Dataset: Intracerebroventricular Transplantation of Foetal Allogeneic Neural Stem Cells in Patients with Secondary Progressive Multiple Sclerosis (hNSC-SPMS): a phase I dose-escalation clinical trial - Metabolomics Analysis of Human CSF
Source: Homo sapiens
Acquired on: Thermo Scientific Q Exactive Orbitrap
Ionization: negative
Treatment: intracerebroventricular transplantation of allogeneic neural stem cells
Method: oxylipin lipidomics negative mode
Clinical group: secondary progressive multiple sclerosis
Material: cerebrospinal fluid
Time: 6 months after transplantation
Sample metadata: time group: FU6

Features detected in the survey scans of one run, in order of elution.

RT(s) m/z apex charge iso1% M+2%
154 239.129 1.9e4 - - -
154 327.062 2.6e4 - - -
154 645.131 3.2e4 - - -
155 118.926 5.9e4 - - -
155 359.150 2.0e4 - - -
155 417.213 4.2e4 - - -
156 287.150 3.2e4 - - -
156 226.966 1.9e4 - - -
156 206.972 3.2e4 - - -
157 309.102 2.4e5 1 12 -
157 487.255 5.9e4 1 22 -
157 152.034 2.1e4 - - -
158 222.680 1.9e4 - - -
158 271.155 5.9e4 - - -
159 211.046 2.2e5 - - -
159 168.998 1.1e5 - - -
159 152.985 3.9e4 - - -
159 343.962 3.7e4 - - -
159 230.956 2.1e4 - - -
159 213.025 2.1e4 - - -
159 287.045 2.6e5 - - -
159 242.038 2.1e5 1 10 -
159 243.036 1.7e5 - - -
159 151.987 5.8e4 - - -
159 288.043 4.0e4 - - -
159 152.967 3.5e4 - - -
159 289.041 3.0e4 - - -
159 277.016 3.0e4 - - -
159 385.962 2.9e4 - - -
159 193.090 2.8e4 - - -
159 411.239 2.5e4 - - -
159 340.964 2.4e4 - - -
159 179.935 2.0e4 - - -
160 118.925 5.6e4 - - -
160 127.039 2.7e4 - - -
160 297.147 3.5e4 - - -
160 285.171 2.2e4 - - -
161 197.118 2.5e4 - - -
161 215.128 1.2e5 1 14 -
161 237.111 2.3e4 - - -
